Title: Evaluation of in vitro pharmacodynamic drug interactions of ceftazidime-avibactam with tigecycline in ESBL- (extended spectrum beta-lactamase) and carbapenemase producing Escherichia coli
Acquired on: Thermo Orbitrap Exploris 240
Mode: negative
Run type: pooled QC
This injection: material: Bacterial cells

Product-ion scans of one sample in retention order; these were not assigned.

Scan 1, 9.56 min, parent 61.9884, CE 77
61.988 100
45.994 6

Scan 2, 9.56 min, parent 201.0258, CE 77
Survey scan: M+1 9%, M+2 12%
201.026 6
157.036 6
59.014 100

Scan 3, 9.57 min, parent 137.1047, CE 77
137.105 100
135.468 13
109.705 9
70.847 11
56.790 12

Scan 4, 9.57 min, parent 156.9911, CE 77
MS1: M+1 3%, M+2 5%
130.937 4
112.923 5
59.014 100

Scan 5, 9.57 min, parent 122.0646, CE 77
122.064 19
78.693 5
76.032 100
61.988 21
54.884 4
44.140 4

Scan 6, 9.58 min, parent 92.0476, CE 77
92.048 100
65.015 10
61.933 7

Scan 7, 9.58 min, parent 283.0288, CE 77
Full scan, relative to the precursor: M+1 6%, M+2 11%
215.002 18
201.026 68
162.844 18
91.980 19
66.962 19
59.014 100

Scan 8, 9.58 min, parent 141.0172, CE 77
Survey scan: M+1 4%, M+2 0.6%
59.014 100

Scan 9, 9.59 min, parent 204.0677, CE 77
122.065 100
95.368 21
77.776 18
76.032 65
55.231 19
54.615 21

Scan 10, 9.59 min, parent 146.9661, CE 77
61.989 100
45.994 4

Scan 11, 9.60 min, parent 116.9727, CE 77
99.926 100
71.050 37
59.014 42

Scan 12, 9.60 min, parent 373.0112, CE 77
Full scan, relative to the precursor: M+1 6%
198.320 47
174.642 44
127.001 76
74.237 46
59.014 100

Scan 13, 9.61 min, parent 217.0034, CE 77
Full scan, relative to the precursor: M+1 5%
174.993 29
59.014 100

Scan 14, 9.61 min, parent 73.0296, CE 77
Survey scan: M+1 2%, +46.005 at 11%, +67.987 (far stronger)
73.030 100
44.690 7

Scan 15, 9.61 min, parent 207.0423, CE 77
122.065 8
68.802 5
64.705 5
61.988 100
52.993 6
49.484 5

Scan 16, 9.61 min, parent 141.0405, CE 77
59.014 100

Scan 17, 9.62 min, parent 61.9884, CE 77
61.989 100
45.994 7

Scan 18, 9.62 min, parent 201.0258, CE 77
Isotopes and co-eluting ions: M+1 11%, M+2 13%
201.027 6
157.036 6
59.014 100

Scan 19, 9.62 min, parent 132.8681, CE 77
132.868 100
117.021 2
102.099 2
66.079 2
65.015 2
51.000 2

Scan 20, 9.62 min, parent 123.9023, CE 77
123.902 100
100.811 5
96.246 5
94.253 5
94.030 6
80.814 5

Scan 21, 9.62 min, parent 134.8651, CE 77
134.866 100
59.395 3
40.401 3

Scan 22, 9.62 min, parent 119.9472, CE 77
81.631 6
72.340 6
61.988 100
56.561 5
52.371 5

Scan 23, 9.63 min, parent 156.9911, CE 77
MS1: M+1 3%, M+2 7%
112.923 7
101.871 4
59.014 100

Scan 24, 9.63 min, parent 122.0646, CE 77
122.065 26
76.032 100
61.988 23
57.905 5
41.942 5

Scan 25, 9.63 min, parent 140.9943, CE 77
59.014 100

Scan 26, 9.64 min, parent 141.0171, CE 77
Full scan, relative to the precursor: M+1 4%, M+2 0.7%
59.014 100

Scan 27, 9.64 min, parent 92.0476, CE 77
92.048 100
89.752 7
65.015 10
59.351 6
49.169 5
43.370 5

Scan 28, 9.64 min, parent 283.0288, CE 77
201.026 79
151.139 20
118.997 20
116.039 20
107.989 18
59.014 100
53.979 18

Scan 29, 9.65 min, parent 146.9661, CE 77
61.988 100

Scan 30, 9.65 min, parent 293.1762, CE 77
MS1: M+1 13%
274.881 13
236.105 65
221.154 100
220.146 69
102.986 12
57.033 13
